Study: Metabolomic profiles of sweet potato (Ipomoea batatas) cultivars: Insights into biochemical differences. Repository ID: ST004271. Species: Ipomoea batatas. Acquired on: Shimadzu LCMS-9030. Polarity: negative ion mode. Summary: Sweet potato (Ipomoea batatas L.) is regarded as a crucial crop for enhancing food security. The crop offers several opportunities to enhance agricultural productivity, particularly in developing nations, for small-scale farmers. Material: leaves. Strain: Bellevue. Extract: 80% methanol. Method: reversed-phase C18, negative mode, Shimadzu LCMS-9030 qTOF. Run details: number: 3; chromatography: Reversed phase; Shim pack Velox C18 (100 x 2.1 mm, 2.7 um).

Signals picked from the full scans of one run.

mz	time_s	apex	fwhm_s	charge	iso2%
449.5060	526	1.6e3	1	-	-
395.2273	526	1.1e3	5	-	-
515.3539	527	1.4e3	5	-	-
450.3725	527	1.0e3	2	-	-
115.9204	527	2.6e3	82	-	-
424.3828	527	1.3e3	3	-	-
424.3647	528	1.2e3	3	-	-
435.2522	529	1.6e3	9	-	-
449.8810	529	1.0e3	3	-	-
423.3618	530	1.1e3	5	-	-
463.2843	530	1.0e3	7	-	-
822.5478	531	2.8e3	10	-	-
411.2916	531	9.5e2	5	-	-
449.4870	531	9.7e2	1	-	-
811.5158	533	1.8e3	10	1	63
480.3108	533	2.3e3	10	1	-
449.5015	534	1.3e3	1	-	-
281.1889	534	1.6e3	3	-	-
823.5502	534	1.2e3	10	-	-
449.6587	535	9.6e2	1	-	-
449.4951	535	1.0e3	2	-	-
653.2307	537	9.2e2	26	-	-
450.4165	538	1.0e3	2	-	-
450.3850	539	1.7e3	1	-	-
661.4807	540	1.0e3	63	-	-
531.2432	542	1.1e3	8	-	-
537.3873	543	9.2e2	5	-	-
437.2681	544	1.7e3	11	-	-
709.3377	546	1.4e3	8	-	-
516.2828	546	1.6e3	12	-	-
461.3286	546	1.3e3	4	-	-
691.4364	546	1.6e3	26	1	-
660.4709	547	1.4e3	47	-	-
816.5042	547	3.1e3	29	-	-
476.2873	548	3.7e3	11	1	-
543.2715	549	1.2e3	11	-	-
817.5095	549	2.2e3	32	1	-
659.4675	551	2.8e3	105	-	-
506.3262	552	1.1e3	9	-	-
687.4899	552	1.0e3	42	-	-
709.4791	553	2.2e3	46	1	-
635.2524	554	9.4e2	5	1	-
766.5231	554	1.2e3	12	-	-
765.5177	556	2.0e3	11	-	-
711.4967	557	1.2e3	19	1	-
620.4267	558	2.2e3	8	-	-
731.4523	559	1.8e3	14	-	-
708.4710	559	3.8e3	60	-	-
609.3939	559	1.6e3	7	-	-
737.4977	560	2.6e3	27	-	-
915.6058	561	1.1e3	9	-	-
951.5846	566	1.2e3	9	-	-
963.6198	566	1.1e3	8	-	-
311.1687	566	9.7e2	23	-	-
423.3101	566	1.1e3	4	-	-
661.2773	567	1.8e3	68	-	-
843.4768	570	1.1e3	6	-	-
746.4996	570	1.8e3	7	-	-
756.5290	571	3.1e3	5	1	-
842.4746	571	1.7e3	6	1	-
710.5225	571	1.5e3	5	1	-
748.4999	571	1.1e3	6	-	-
711.4982	572	1.3e3	24	1	-
747.5038	572	1.1e3	4	-	-
979.5669	573	1.7e3	8	-	-
597.3941	573	1.6e3	7	-	-
414.3107	573	9.3e2	4	-	-
980.5697	574	1.4e3	5	-	-
549.4023	574	1.5e3	121	-	-
413.3070	574	2.6e3	7	-	-
458.3757	577	1.4e3	45	-	-
457.3728	579	3.5e3	68	-	-
817.5106	594	1.0e3	16	-	-
787.5120	597	1.1e3	9	-	-
797.5439	599	2.2e3	9	-	-
798.5474	600	1.4e3	10	-	-
661.4110	602	1.7e3	9	-	-
631.3993	602	1.5e3	7	-	-
478.3029	605	2.0e3	16	-	-
983.8004	606	1.2e3	1	-	-
983.4475	607	1.1e3	2	-	-
971.7117	607	9.2e2	5	-	-
703.3564	607	2.5e3	8	-	-
982.9340	607	1.1e3	2	-	-
975.5577	608	2.4e3	8	-	-
981.9891	608	9.4e2	3	-	-
972.7284	608	1.2e3	2	-	-
983.8573	608	9.1e2	1	-	-
983.2657	609	9.4e2	2	-	-
998.5725	609	3.2e3	7	1	-
675.3612	609	1.3e3	9	-	-
983.8085	609	1.6e3	2	-	-
452.2872	609	2.5e3	14	-	-
985.5955	609	1.5e3	8	-	-
983.7626	610	3.1e3	2	-	-
721.3665	610	1.5e3	6	1	-
982.9529	610	1.4e3	3	-	-
938.5855	610	1.0e3	6	-	-
982.9037	611	1.5e3	2	-	-
983.5259	611	1.3e3	2	-	-
983.7486	611	1.2e3	3	-	-
704.3602	611	1.2e3	8	-	-
983.0808	611	1.1e3	1	-	-
983.7873	611	1.9e3	1	-	-
982.7363	611	1.2e3	4	-	-
983.7220	611	1.0e3	4	-	-
586.3320	611	2.3e3	10	-	-
983.8612	611	1.2e3	1	-	-
982.8008	612	2.4e3	3	-	-
587.3311	613	1.6e3	9	-	-
981.7546	614	2.2e3	4	-	-
850.6203	615	1.9e3	10	-	-
814.6436	615	1.6e3	18	-	-
852.6207	615	1.0e3	11	-	-
947.5981	615	1.2e3	8	-	-
851.6243	615	1.2e3	10	-	-
815.6471	616	9.7e2	15	-	-
446.3772	616	1.2e3	4	-	-
860.6491	616	2.1e3	16	-	-
946.5954	616	1.7e3	11	-	-
982.8045	616	9.7e2	2	-	-
981.7730	617	2.2e3	1	-	-
982.7557	618	1.6e3	4	-	-
861.6530	618	1.2e3	15	-	-
981.7347	619	1.0e3	3	1	-
775.5348	619	2.7e3	13	1	-
981.7493	619	1.4e3	2	-	-
808.5365	619	3.4e3	13	-	-
843.5027	620	1.1e3	5	-	-
816.5033	620	1.0e3	10	-	-
809.5398	620	1.7e3	13	-	-
802.5695	620	1.2e3	8	-	-
714.5451	620	3.0e3	12	-	-
810.5173	621	2.4e3	14	-	-
811.5199	622	1.1e3	13	-	-
752.5199	622	1.4e3	13	-	-
812.4642	623	1.6e3	15	1	-
842.4970	623	1.3e3	13	-	-
758.7111	623	2.3e3	3	-	-
748.6812	623	1.4e3	4	-	-
830.4748	624	1.9e3	13	-	-
758.6937	627	1.6e3	2	-	-
759.6957	628	1.3e3	1	-	-
311.2020	628	1.5e3	47	-	-
957.5816	628	1.6e3	6	1	-
758.7047	629	2.0e3	1	-	-
748.6808	630	1.1e3	2	-	-
957.5825	631	1.3e3	8	-	-
817.5126	632	2.4e3	7	1	-
809.5005	634	1.3e3	6	-	-
819.5275	636	3.2e3	8	-	-
714.5359	636	1.1e3	3	-	-
636.3580	636	9.7e2	18	-	-
820.5315	637	1.5e3	8	-	-
823.5600	644	1.0e3	14	-	-
687.4896	644	1.8e3	46	-	-
789.5176	644	1.2e3	9	1	-
713.5137	645	9.4e2	19	-	-
434.3495	646	9.1e2	15	-	-
834.5235	647	2.4e3	35	-	-
839.5006	648	1.4e3	16	1	-
987.6294	648	1.6e3	12	-	-
607.3997	648	1.4e3	10	-	-
637.4102	649	1.6e3	11	-	-
988.6324	649	1.0e3	13	-	-
684.4709	649	3.0e3	43	-	-
636.3580	651	9.2e2	11	-	-
433.3460	652	2.6e3	20	-	-
753.4699	653	1.2e3	29	-	-
660.4713	654	9.4e2	19	-	-
383.3535	655	1.9e3	8	-	-
787.5030	657	1.1e3	8	-	-
767.5331	657	1.0e3	14	-	-
820.5330	659	1.1e3	9	-	-
734.4783	659	1.3e3	18	-	-
835.5272	660	9.1e2	36	-	-
819.5287	661	1.7e3	10	-	-
974.5718	661	1.7e3	8	1	46
938.5955	662	1.1e3	6	-	-
973.5682	662	2.7e3	9	-	-
985.6043	663	2.6e3	8	-	-
742.5492	663	3.6e3	9	1	-
669.4518	663	1.0e3	16	-	-
760.5588	663	1.0e3	9	-	-
828.4954	663	1.5e3	7	1	-
711.4983	663	1.1e3	32	-	-
937.5914	664	1.8e3	9	-	-
732.5206	664	1.6e3	7	-	-
130.9437	669	1.4e3	17	-	-
116.9280	675	3.0e3	23	-	-
134.8943	676	1.2e3	9	-	-
170.8330	677	1.1e3	18	-	-
174.9560	682	2.0e3	18	-	-
515.1205	683	1.4e3	20	-	-
172.8305	688	1.1e3	20	-	-
168.8360	689	9.4e2	5	-	-
160.8417	694	1.2e3	8	-	-
162.8388	695	1.1e3	6	-	-
320.8864	699	1.3e3	19	-	-
258.9160	699	1.4e3	27	-	-
338.8711	699	1.3e3	4	-	-
221.9468	700	1.3e3	11	-	-
466.8177	703	9.2e2	16	-	-
484.8035	704	1.1e3	11	-	-
170.8706	704	9.9e2	19	-	-
310.8624	704	1.1e3	10	-	-
328.8287	704	1.1e3	14	-	-
386.8419	704	2.6e3	22	-	-
312.8521	704	1.3e3	18	-	-
322.8798	705	2.0e3	14	-	-
180.8994	705	1.9e3	26	-	-
406.8609	706	1.1e3	1	-	-
554.7204	706	2.0e3	15	-	-
414.7549	706	1.3e3	13	-	-
470.8264	706	1.3e3	15	-	-
134.8650	706	1.1e3	26	-	-
410.8041	707	2.2e3	17	-	-
338.8682	707	1.8e3	9	-	-
342.8204	707	1.6e3	9	-	-
334.8637	707	9.7e2	16	-	-
263.8654	707	1.0e3	6	-	-
306.8684	708	9.5e2	19	-	-
307.8570	708	2.3e3	26	-	-
376.8513	708	1.1e3	21	-	-
456.7562	708	1.1e3	14	-	-
252.8297	708	1.3e3	14	-	-
498.7846	708	1.0e3	15	-	-
300.8323	708	1.0e3	19	-	-
102.9483	709	1.3e3	8	-	-
492.7719	709	1.1e3	17	-	-
262.8585	709	2.1e3	19	-	-
472.8340	709	1.1e3	20	-	-
424.7843	709	2.4e3	15	-	-
298.8350	710	2.4e3	17	-	-
180.8994	710	1.9e3	26	-	-
340.8358	710	2.5e3	23	-	-
326.8307	710	2.2e3	19	-	-
476.7764	710	1.2e3	19	-	-
408.7930	711	9.8e2	5	-	-
264.8744	711	1.5e3	18	-	-
396.7891	711	1.4e3	15	-	-
338.8667	711	1.3e3	2	-	-
196.8876	711	1.7e3	29	-	-
338.8595	711	1.0e3	2	-	-
342.8248	714	1.3e3	1	-	-
338.8678	714	1.1e3	1	-	-
342.8204	717	1.5e3	11	-	-
136.9094	719	1.1e3	26	-	-
145.9305	737	1.0e3	4	-	-
